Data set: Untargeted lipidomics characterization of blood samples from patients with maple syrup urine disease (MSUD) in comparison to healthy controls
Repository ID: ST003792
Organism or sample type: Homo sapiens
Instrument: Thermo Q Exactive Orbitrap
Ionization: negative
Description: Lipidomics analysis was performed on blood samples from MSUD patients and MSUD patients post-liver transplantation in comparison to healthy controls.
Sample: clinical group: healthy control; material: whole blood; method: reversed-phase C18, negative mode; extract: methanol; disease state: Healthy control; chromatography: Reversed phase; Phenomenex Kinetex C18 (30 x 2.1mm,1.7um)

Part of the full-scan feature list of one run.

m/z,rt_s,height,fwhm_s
832.5131,289,2.0e4,7
760.5143,289,1.3e4,5
315.2542,289,1.1e4,9
344.9951,289,1.1e4,9
674.4851,289,1.1e4,7
834.5298,290,7.9e4,7
247.0540,290,1.3e4,9
270.9790,290,1.1e4,7
267.1969,290,1.0e4,10
262.9919,290,9.2e3,9
523.7450,290,8.7e3,2
205.6373,290,6.2e3,6
788.5458,290,1.3e5,6
836.5452,290,1.0e5,6
786.5302,290,6.1e4,6
808.5144,290,2.8e4,7
434.9488,290,1.1e4,7
255.2150,290,1.0e4,13
723.4967,290,9.9e3,5
281.2324,290,9.4e3,9
673.4821,291,2.3e4,8
329.1610,291,9.0e3,3
286.9166,291,8.7e3,10
279.2203,291,8.3e3,5
784.5143,291,8.0e3,3
268.2364,291,7.3e3,5
162.0186,291,7.0e3,7
161.9126,291,6.6e3,2
272.2314,291,6.4e3,3
141.0545,291,6.3e3,6
201.8585,292,9.3e3,6
376.9072,292,8.2e3,5
281.2648,292,7.6e3,8
279.2490,292,7.1e3,10
137.8906,292,6.9e3,5
505.9889,292,6.8e3,4
197.0481,292,6.0e3,5
225.1355,292,7.2e3,8
209.4917,292,5.5e3,5
186.1573,293,1.1e4,9
144.0736,293,5.0e3,5
744.1409,293,9.0e3,9
166.0500,293,6.7e3,7
211.1700,293,7.8e3,10
295.2646,293,6.1e3,4
305.2398,294,9.3e3,11
299.0266,294,5.0e3,4
310.9353,294,7.2e3,5
234.1579,294,7.0e3,8
140.0341,294,6.4e3,7
161.9343,294,6.3e3,2
192.0659,295,5.6e3,6
260.9758,295,6.5e3,3
205.0066,295,6.3e3,3
180.0659,296,5.6e3,4
